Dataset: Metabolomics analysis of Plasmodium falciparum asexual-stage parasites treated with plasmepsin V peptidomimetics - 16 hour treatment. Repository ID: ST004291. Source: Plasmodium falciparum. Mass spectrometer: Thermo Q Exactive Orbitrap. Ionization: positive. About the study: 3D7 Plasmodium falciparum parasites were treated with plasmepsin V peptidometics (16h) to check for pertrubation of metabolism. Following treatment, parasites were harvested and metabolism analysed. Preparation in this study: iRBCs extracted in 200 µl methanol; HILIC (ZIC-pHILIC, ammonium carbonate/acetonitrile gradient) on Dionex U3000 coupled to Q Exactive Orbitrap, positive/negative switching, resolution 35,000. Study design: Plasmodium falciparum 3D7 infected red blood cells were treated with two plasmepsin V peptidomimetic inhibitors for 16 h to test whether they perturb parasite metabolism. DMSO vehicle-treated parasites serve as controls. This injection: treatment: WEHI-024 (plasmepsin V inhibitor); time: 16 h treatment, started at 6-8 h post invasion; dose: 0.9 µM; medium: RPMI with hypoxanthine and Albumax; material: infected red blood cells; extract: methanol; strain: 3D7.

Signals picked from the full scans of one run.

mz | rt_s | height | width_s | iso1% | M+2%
526.883 | 284 | 1.3e6 | 160 | - | -
380.900 | 284 | 1.2e6 | 139 | - | -
424.863 | 284 | 4.9e5 | 136 | - | -
548.865 | 285 | 7.4e5 | 160 | - | -
212.935 | 285 | 5.6e5 | 130 | - | -
570.846 | 285 | 4.1e5 | 166 | - | -
446.845 | 286 | 8.7e5 | 137 | - | -
744.546 | 286 | 4.4e5 | 21 | - | -
486.866 | 287 | 5.4e5 | 160 | - | -
610.864 | 288 | 6.1e5 | 140 | - | -
800.810 | 293 | 5.0e5 | 175 | - | -
234.917 | 295 | 3.8e6 | 167 | - | -
464.882 | 295 | 6.8e5 | 135 | - | -
780.550 | 295 | 4.4e5 | 21 | - | -
171.112 | 295 | 4.3e5 | 56 | - | -
369.351 | 295 | 4.2e5 | 6 | 25 | -
716.828 | 298 | 5.8e5 | 167 | - | -
632.846 | 299 | 7.0e5 | 168 | - | -
274.910 | 300 | 2.4e6 | 160 | 3 | -
340.881 | 301 | 1.8e6 | 130 | 5 | -
380.874 | 310 | 1.2e6 | 125 | - | -
778.828 | 310 | 4.6e5 | 175 | - | -
128.953 | 311 | 1.1e7 | 182 | - | -
168.946 | 311 | 4.3e6 | 167 | - | -
174.149 | 313 | 2.6e6 | 12 | 11 | -
402.881 | 314 | 7.7e5 | 136 | - | -
358.918 | 315 | 6.5e5 | 158 | - | -
274.934 | 320 | 4.4e5 | 142 | - | -
788.671 | 357 | 4.1e5 | 95 | - | -
227.175 | 418 | 8.3e5 | 11 | 14 | -
149.023 | 451 | 7.6e5 | 9 | - | -
524.370 | 452 | 7.6e5 | 12 | 26 | 6
400.341 | 452 | 5.2e5 | 19 | 28 | -
453.343 | 455 | 2.9e8 | 5 | 27 | 4
475.325 | 455 | 1.1e8 | 5 | 27 | 5
470.369 | 455 | 7.7e7 | 5 | 25 | 4
785.473 | 455 | 1.4e6 | 5 | 69 | -
497.307 | 455 | 1.2e6 | 5 | 32 | -
113.334 | 455 | 1.1e6 | 5 | - | -
496.340 | 455 | 9.0e5 | 7 | - | -
515.316 | 455 | 8.4e5 | 4 | - | -
559.307 | 455 | 6.3e5 | 3 | - | -
807.453 | 455 | 5.9e5 | 5 | - | -
271.139 | 455 | 5.6e5 | 5 | - | -
581.289 | 455 | 5.0e5 | 5 | - | -
679.509 | 456 | 1.2e8 | 4 | 41 | 10
701.491 | 456 | 8.3e7 | 4 | 43 | 10
227.175 | 456 | 5.9e7 | 5 | 12 | 1
696.536 | 456 | 1.6e7 | 4 | 50 | 13
249.157 | 456 | 6.6e6 | 4 | 12 | -
453.844 | 456 | 2.3e6 | 5 | - | -
247.166 | 456 | 1.9e6 | 4 | - | -
723.473 | 456 | 1.4e6 | 5 | 44 | -
355.062 | 456 | 9.5e5 | 4 | - | -
209.165 | 456 | 7.2e5 | 4 | - | -
100.112 | 456 | 5.7e5 | 5 | - | -
498.401 | 456 | 5.3e5 | 6 | - | -
174.149 | 457 | 7.7e7 | 4 | 10 | -
257.099 | 457 | 2.4e6 | 3 | - | -
196.131 | 457 | 1.2e6 | 3 | - | -
530.281 | 457 | 6.1e5 | 3 | - | -
404.232 | 457 | 5.9e5 | 5 | - | -
114.127 | 457 | 5.1e5 | 3 | - | -
518.321 | 457 | 4.2e5 | 7 | - | -
151.096 | 457 | 4.2e5 | 4 | - | -
340.259 | 458 | 7.1e7 | 5 | 42 | -
351.250 | 458 | 2.0e7 | 4 | 43 | -
123.055 | 458 | 2.7e6 | 3 | - | -
362.241 | 458 | 2.5e6 | 4 | 29 | -
464.334 | 458 | 1.5e6 | 5 | 73 | -
298.096 | 458 | 1.2e6 | 4 | - | -
246.170 | 458 | 1.2e6 | 5 | - | -
206.042 | 458 | 8.1e5 | 5 | - | -
332.330 | 458 | 8.0e5 | 7 | - | -
198.076 | 458 | 6.7e5 | 3 | - | -
217.107 | 458 | 6.6e5 | 128 | - | -
413.287 | 458 | 6.4e5 | 4 | - | -
526.372 | 458 | 4.1e5 | 4 | - | -
234.077 | 459 | 1.5e6 | 7 | - | -
691.417 | 459 | 9.3e5 | 4 | 74 | -
276.727 | 459 | 7.8e5 | 6 | - | -
815.697 | 459 | 7.5e5 | 13 | - | -
669.435 | 459 | 6.8e5 | 6 | 51 | -
814.685 | 459 | 4.8e5 | 8 | - | -
302.305 | 459 | 4.0e5 | 6 | - | -
296.918 | 462 | 1.4e6 | 117 | - | -
402.882 | 466 | 5.9e5 | 109 | - | -
610.864 | 466 | 4.4e5 | 97 | - | -
694.846 | 466 | 4.0e5 | 94 | - | -
128.953 | 468 | 9.2e6 | 132 | - | -
170.081 | 471 | 7.3e6 | 10 | 9 | 1
716.828 | 471 | 4.9e5 | 107 | - | -
340.881 | 473 | 1.4e6 | 107 | - | -
234.917 | 475 | 3.1e6 | 121 | - | -
168.065 | 478 | 4.3e5 | 12 | 12 | -
168.946 | 481 | 3.4e6 | 122 | - | -
318.899 | 482 | 1.4e6 | 114 | - | -
380.900 | 482 | 9.4e5 | 114 | - | -
464.882 | 485 | 5.5e5 | 105 | - | -
446.845 | 486 | 6.8e5 | 98 | 7 | -
232.154 | 491 | 1.1e6 | 13 | - | -
212.935 | 491 | 4.2e5 | 125 | - | -
247.144 | 494 | 1.5e7 | 13 | 15 | 1
188.070 | 495 | 1.1e6 | 12 | 12 | -
263.138 | 495 | 4.4e5 | 18 | - | -
632.846 | 497 | 5.5e5 | 109 | - | -
800.810 | 499 | 4.3e5 | 109 | - | -
220.118 | 511 | 1.1e6 | 15 | 11 | -
345.086 | 544 | 5.3e5 | 17 | 23 | 3
218.138 | 546 | 6.8e6 | 15 | 11 | 1
136.062 | 547 | 4.4e5 | 14 | 6 | -
130.159 | 550 | 1.2e6 | 47 | - | -
241.154 | 554 | 4.1e6 | 17 | 13 | 1
229.154 | 561 | 3.0e6 | 16 | 12 | 1
171.113 | 578 | 4.3e5 | 157 | - | -
417.197 | 581 | 6.2e5 | 18 | 23 | -
120.081 | 582 | 1.1e6 | 14 | - | -
224.128 | 582 | 5.8e5 | 17 | - | -
166.086 | 583 | 7.2e6 | 17 | 11 | -
276.101 | 587 | 9.4e5 | 14 | 15 | -
137.031 | 589 | 6.6e5 | 6 | - | -
302.124 | 590 | 1.6e6 | 10 | 15 | -
154.072 | 590 | 9.0e5 | 13 | - | -
137.036 | 590 | 8.2e5 | 15 | - | -
182.103 | 591 | 1.6e6 | 16 | 8 | -
137.002 | 591 | 4.5e5 | 13 | - | -
295.066 | 592 | 1.3e7 | 13 | 11 | -
262.164 | 592 | 1.7e6 | 20 | 17 | -
119.035 | 592 | 7.8e5 | 15 | - | -
137.060 | 592 | 7.3e5 | 9 | - | -
137.023 | 592 | 7.0e5 | 6 | - | -
181.009 | 593 | 1.5e6 | 12 | 5 | -
137.057 | 593 | 1.1e6 | 14 | - | -
160.031 | 593 | 1.0e6 | 18 | - | -
137.027 | 593 | 1.0e6 | 14 | - | -
137.054 | 593 | 9.6e5 | 15 | - | -
202.991 | 593 | 9.0e5 | 11 | - | -
137.066 | 594 | 1.0e6 | 7 | - | -
273.084 | 594 | 4.6e6 | 10 | 12 | -
138.043 | 594 | 2.4e6 | 14 | - | -
137.046 | 595 | 1.6e8 | 14 | 6 | -
159.027 | 595 | 2.0e7 | 20 | - | -
375.144 | 596 | 1.4e6 | 14 | 23 | -
268.140 | 596 | 4.2e5 | 14 | - | -
397.126 | 600 | 2.3e6 | 15 | 16 | -
239.145 | 607 | 9.9e5 | 7 | - | -
144.102 | 609 | 4.8e6 | 16 | - | -
234.077 | 609 | 2.3e6 | 27 | 11 | -
616.175 | 611 | 8.8e5 | 72 | - | -
145.105 | 612 | 4.2e5 | 12 | - | -
130.050 | 614 | 3.1e6 | 14 | 5 | -
133.105 | 617 | 9.0e5 | 13 | - | -
154.084 | 618 | 7.8e5 | 7 | - | -
440.250 | 618 | 6.4e5 | 17 | 18 | -
272.106 | 619 | 4.8e5 | 11 | - | -
86.096 | 620 | 1.2e6 | 16 | - | -
132.102 | 620 | 1.3e7 | 15 | - | -
204.123 | 621 | 4.9e7 | 14 | 11 | 1
249.184 | 621 | 4.1e5 | 10 | - | -
370.200 | 622 | 1.3e7 | 14 | 13 | 6
323.061 | 622 | 1.7e6 | 46 | - | -
88.075 | 622 | 4.6e5 | 4 | - | -
284.073 | 623 | 7.5e5 | 22 | - | -
262.091 | 624 | 5.5e6 | 37 | - | -
389.033 | 624 | 7.4e5 | 37 | - | -
627.131 | 625 | 5.5e5 | 16 | - | -
565.131 | 625 | 4.1e5 | 16 | - | -
261.087 | 627 | 5.9e7 | 37 | - | -
283.069 | 627 | 6.6e6 | 31 | - | -
543.150 | 627 | 2.7e6 | 16 | - | -
239.138 | 627 | 2.1e6 | 13 | - | -
239.145 | 628 | 3.6e6 | 4 | - | -
239.058 | 628 | 2.5e6 | 8 | - | -
510.178 | 628 | 1.0e6 | 13 | - | -
481.202 | 628 | 7.5e5 | 12 | - | -
186.112 | 628 | 7.2e5 | 13 | - | -
477.318 | 628 | 6.2e5 | 4 | - | -
477.072 | 628 | 4.6e5 | 5 | - | -
239.095 | 629 | 8.2e6 | 14 | - | -
239.085 | 629 | 4.2e6 | 19 | - | -
716.304 | 629 | 1.5e6 | 14 | - | -
88.075 | 629 | 5.8e5 | 5 | - | -
804.230 | 629 | 5.3e5 | 14 | - | -
749.274 | 629 | 5.3e5 | 11 | - | -
739.282 | 630 | 4.2e6 | 14 | 24 | -
239.131 | 630 | 3.1e6 | 23 | - | -
477.275 | 630 | 7.7e5 | 16 | - | -
805.229 | 630 | 4.8e5 | 6 | - | -
532.159 | 630 | 4.3e5 | 12 | - | -
1041.323 | 630 | 4.2e5 | 10 | - | -
284.163 | 631 | 2.3e6 | 25 | 11 | -
99.092 | 631 | 1.4e6 | 20 | - | -
629.226 | 631 | 1.3e6 | 16 | 46 | -
770.256 | 631 | 6.4e5 | 12 | - | -
510.679 | 631 | 5.0e5 | 9 | - | -
1065.307 | 631 | 4.0e5 | 8 | - | -
239.105 | 631 | 5.2e8 | 21 | 9 | 4
477.204 | 631 | 1.4e8 | 15 | 20 | 10
499.186 | 631 | 4.5e7 | 17 | 22 | 10
521.168 | 631 | 4.5e6 | 15 | - | -
737.785 | 631 | 2.0e6 | 13 | 46 | -
1063.309 | 631 | 1.0e6 | 11 | - | -
997.363 | 631 | 6.7e5 | 6 | - | -
619.735 | 631 | 6.5e5 | 6 | - | -
119.300 | 631 | 4.1e5 | 12 | - | -
737.284 | 632 | 2.5e7 | 14 | 34 | -
975.381 | 632 | 5.5e6 | 12 | 36 | 25
715.302 | 632 | 4.0e6 | 13 | - | -
781.247 | 632 | 3.2e6 | 13 | 33 | 17
759.265 | 632 | 3.1e6 | 14 | 35 | 21
618.234 | 632 | 2.9e6 | 14 | 56 | -
803.228 | 632 | 1.8e6 | 14 | - | -
717.300 | 632 | 9.6e5 | 13 | - | -
748.273 | 632 | 9.5e5 | 13 | 64 | -
651.207 | 632 | 8.3e5 | 5 | - | -
607.244 | 632 | 7.4e5 | 8 | 65 | -
523.166 | 632 | 5.9e5 | 13 | - | -
856.332 | 632 | 5.9e5 | 8 | 106 | -
152.037 | 632 | 5.3e5 | 12 | - | -
662.199 | 632 | 5.1e5 | 10 | - | -
545.147 | 632 | 4.3e5 | 11 | - | -
640.216 | 633 | 7.1e5 | 12 | 66 | -
544.152 | 633 | 6.2e5 | 16 | - | -
770.755 | 633 | 4.6e5 | 9 | - | -
619.234 | 634 | 1.2e6 | 12 | - | -
477.333 | 634 | 4.9e5 | 5 | - | -
356.278 | 634 | 4.9e5 | 11 | - | -
263.082 | 635 | 2.5e6 | 33 | - | -
239.072 | 635 | 2.4e6 | 5 | - | -
502.186 | 635 | 9.3e5 | 17 | - | -
1064.306 | 635 | 5.2e5 | 5 | - | -
792.237 | 635 | 4.8e5 | 12 | - | -
302.114 | 635 | 4.7e5 | 5 | - | -
759.765 | 635 | 4.2e5 | 14 | - | -
450.193 | 636 | 2.3e6 | 26 | 22 | -
522.170 | 636 | 1.0e6 | 16 | - | -
499.688 | 636 | 5.9e5 | 7 | - | -
277.062 | 637 | 4.7e5 | 6 | - | -
248.149 | 638 | 9.6e5 | 14 | - | -
239.014 | 638 | 6.9e5 | 11 | - | -
472.175 | 639 | 6.3e5 | 12 | - | -
239.059 | 641 | 8.2e5 | 6 | - | -
234.077 | 642 | 2.6e6 | 21 | 11 | -
162.076 | 642 | 6.4e5 | 8 | - | -
118.086 | 643 | 6.8e7 | 15 | - | -
154.084 | 643 | 1.3e6 | 13 | - | -
119.089 | 647 | 3.9e6 | 16 | - | -
118.077 | 647 | 4.8e5 | 11 | - | -
118.093 | 647 | 4.5e5 | 17 | - | -
132.102 | 650 | 2.0e7 | 15 | 7 | -
86.096 | 650 | 2.1e6 | 14 | 8 | -
616.175 | 650 | 7.8e5 | 57 | 47 | 12
168.946 | 652 | 5.2e5 | 87 | - | -
188.128 | 669 | 4.5e6 | 15 | - | -
150.058 | 671 | 1.4e7 | 15 | 6 | 5
133.032 | 671 | 1.7e6 | 15 | 5 | 5
104.053 | 671 | 4.2e5 | 14 | - | -
189.131 | 673 | 4.6e5 | 16 | - | -
188.070 | 675 | 8.8e5 | 16 | - | -
205.097 | 678 | 2.4e6 | 17 | - | -
186.112 | 678 | 4.9e5 | 15 | - | -
187.108 | 685 | 3.0e6 | 18 | 9 | 1
206.101 | 686 | 4.1e5 | 27 | 6 | -
217.118 | 689 | 1.9e6 | 21 | - | -
198.124 | 695 | 6.8e6 | 16 | 9 | 1
234.917 | 699 | 5.7e5 | 101 | - | -
224.112 | 700 | 4.6e5 | 13 | 8 | -
160.097 | 705 | 6.1e5 | 17 | - | -
244.079 | 707 | 2.7e6 | 41 | 10 | -
204.086 | 710 | 2.3e6 | 36 | 8 | -
186.076 | 710 | 6.2e5 | 38 | - | -
189.123 | 710 | 6.0e5 | 16 | 9 | -
130.086 | 713 | 3.6e6 | 15 | 6 | -
213.098 | 719 | 2.0e6 | 121 | 11 | -
222.097 | 722 | 1.0e6 | 36 | - | -
176.128 | 722 | 7.8e5 | 17 | - | -
203.139 | 723 | 2.4e6 | 16 | 10 | -
140.068 | 723 | 4.4e5 | 16 | - | -
118.086 | 727 | 7.7e6 | 16 | 6 | -
172.133 | 729 | 4.0e6 | 16 | 10 | 1
160.097 | 733 | 4.5e5 | 16 | - | -
278.116 | 734 | 6.8e5 | 17 | - | -
194.117 | 738 | 7.2e5 | 115 | - | -
116.070 | 739 | 5.3e7 | 15 | 6 | -
327.158 | 739 | 5.2e5 | 16 | - | -
138.052 | 739 | 4.1e5 | 14 | - | -
229.154 | 744 | 1.2e6 | 16 | 13 | -
274.092 | 744 | 4.7e5 | 20 | 13 | -
262.128 | 751 | 3.4e6 | 15 | 13 | 2
344.090 | 751 | 1.1e6 | 14 | 17 | 5
160.133 | 758 | 4.1e6 | 17 | 10 | 5
255.100 | 758 | 3.0e6 | 15 | 8 | 4
162.112 | 763 | 3.6e7 | 16 | 7 | -
146.117 | 763 | 7.6e6 | 16 | 8 | -
204.063 | 764 | 1.9e6 | 16 | - | -
183.084 | 765 | 1.0e6 | 17 | 8 | -
226.045 | 766 | 5.5e5 | 17 | - | -
165.054 | 767 | 1.0e6 | 17 | 9 | -
136.075 | 767 | 5.2e5 | 16 | 10 | -
182.081 | 768 | 1.1e7 | 16 | - | -
144.102 | 768 | 6.8e5 | 14 | - | -
203.052 | 768 | 4.5e5 | 43 | - | -
220.037 | 770 | 1.2e6 | 15 | 10 | 7
163.060 | 770 | 4.2e5 | 14 | - | -
406.131 | 786 | 5.9e5 | 15 | 16 | -
327.129 | 786 | 5.1e5 | 14 | 14 | -
274.092 | 789 | 4.8e5 | 16 | 12 | -
422.105 | 790 | 1.2e6 | 14 | 14 | 9
384.149 | 790 | 6.6e5 | 16 | 20 | -
166.053 | 790 | 5.7e5 | 11 | 4 | -
219.026 | 803 | 1.5e6 | 21 | 7 | -
230.113 | 803 | 7.2e5 | 16 | 12 | -
198.097 | 803 | 4.5e5 | 22 | - | -
293.063 | 806 | 1.1e6 | 13 | 10 | 8
348.070 | 810 | 3.3e6 | 15 | 12 | 3
250.051 | 812 | 2.1e6 | 32 | 9 | 13
686.096 | 813 | 4.3e5 | 14 | 26 | -
542.068 | 814 | 2.0e6 | 13 | 21 | 4
524.057 | 814 | 4.1e5 | 14 | 24 | -
664.115 | 815 | 8.1e6 | 13 | 25 | 6
333.564 | 815 | 6.3e5 | 12 | - | -
702.070 | 816 | 9.9e5 | 14 | 27 | 13
212.095 | 818 | 2.3e7 | 213 | - | -
332.561 | 818 | 1.0e7 | 12 | 26 | -
214.118 | 818 | 4.2e5 | 12 | - | -
740.026 | 818 | 4.1e5 | 13 | 29 | 17
221.042 | 819 | 1.6e7 | 15 | - | -
223.039 | 819 | 1.1e6 | 15 | - | -
214.091 | 819 | 1.1e6 | 208 | 9 | -
149.023 | 819 | 7.1e5 | 133 | - | -
222.045 | 822 | 1.1e6 | 16 | - | -
228.144 | 822 | 4.0e5 | 12 | 7 | -
191.102 | 825 | 1.4e6 | 13 | 8 | -
387.146 | 825 | 8.1e5 | 12 | 13 | -
205.068 | 826 | 3.8e6 | 14 | 8 | 2
183.086 | 828 | 1.3e7 | 17 | 7 | -
200.113 | 828 | 3.9e6 | 17 | - | -
147.065 | 828 | 1.3e6 | 18 | 6 | -
165.076 | 829 | 3.1e6 | 17 | 7 | 2
129.054 | 829 | 7.5e5 | 17 | 9 | -
258.109 | 830 | 1.1e7 | 16 | 9 | -
473.119 | 833 | 7.3e5 | 16 | - | -
344.065 | 836 | 9.0e5 | 14 | 11 | -
251.123 | 842 | 5.8e5 | 15 | 10 | -
198.097 | 843 | 1.7e7 | 17 | 7 | -
180.086 | 843 | 2.8e6 | 17 | 6 | -
145.049 | 843 | 5.0e5 | 17 | - | -
90.055 | 844 | 9.8e5 | 5 | - | -
132.066 | 846 | 2.7e7 | 13 | 6 | 1
279.047 | 846 | 7.2e5 | 16 | - | -
203.052 | 847 | 7.0e5 | 14 | 4 | -
86.060 | 847 | 4.7e5 | 14 | - | -
132.038 | 849 | 5.6e5 | 7 | - | -
331.253 | 850 | 5.1e5 | 22 | - | -
308.090 | 851 | 1.9e7 | 15 | 12 | 4
132.059 | 851 | 1.8e6 | 9 | 6 | -
346.046 | 851 | 1.7e6 | 16 | 15 | -
384.002 | 851 | 5.5e5 | 15 | - | -
132.114 | 852 | 7.1e5 | 10 | - | -
341.763 | 852 | 5.0e5 | 86 | - | -
132.085 | 853 | 2.1e6 | 15 | - | -
276.727 | 853 | 8.2e5 | 41 | - | -
112.896 | 853 | 5.8e5 | 28 | - | -
421.958 | 853 | 4.8e5 | 14 | - | -
263.146 | 854 | 2.5e6 | 9 | 9 | -
132.076 | 855 | 3.1e8 | 15 | 4 | -
219.026 | 855 | 2.1e7 | 18 | 8 | 7
90.055 | 855 | 3.9e6 | 11 | 4 | -
133.074 | 855 | 3.3e6 | 14 | 2 | -
453.844 | 857 | 4.3e5 | 20 | - | -
132.062 | 858 | 1.0e6 | 4 | - | -
132.095 | 859 | 2.0e6 | 7 | - | -
120.065 | 860 | 2.8e6 | 15 | - | -
170.032 | 860 | 7.7e5 | 14 | - | -
315.142 | 860 | 5.6e5 | 10 | - | -
184.073 | 861 | 8.6e7 | 17 | 6 | -
129.066 | 861 | 2.0e6 | 15 | 6 | -
194.032 | 861 | 1.3e6 | 25 | - | -
252.107 | 861 | 9.0e5 | 16 | 16 | -
156.077 | 862 | 1.3e7 | 26 | - | -
224.026 | 862 | 4.4e5 | 15 | - | -
222.029 | 866 | 6.9e6 | 15 | 5 | -
157.080 | 866 | 9.3e5 | 26 | 8 | -
186.077 | 866 | 6.9e5 | 14 | - | -
184.056 | 866 | 6.8e5 | 14 | - | -
184.045 | 866 | 4.9e5 | 17 | - | -
184.060 | 867 | 5.4e5 | 9 | - | -
230.095 | 875 | 2.3e6 | 14 | 11 | 3
214.083 | 875 | 1.6e6 | 11 | 6 | -
268.051 | 875 | 1.3e6 | 13 | 10 | 10
249.108 | 875 | 5.2e5 | 13 | - | -
186.016 | 876 | 9.9e5 | 13 | 7 | 10
223.972 | 876 | 6.1e5 | 15 | - | -
148.060 | 878 | 2.2e7 | 14 | 6 | 1
261.928 | 879 | 4.6e5 | 13 | - | -
250.051 | 881 | 3.9e6 | 96 | - | -
147.056 | 886 | 1.4e6 | 6 | - | -
147.099 | 886 | 9.9e5 | 9 | - | -
147.092 | 886 | 9.9e5 | 14 | - | -
185.032 | 888 | 1.1e7 | 17 | 6 | 8
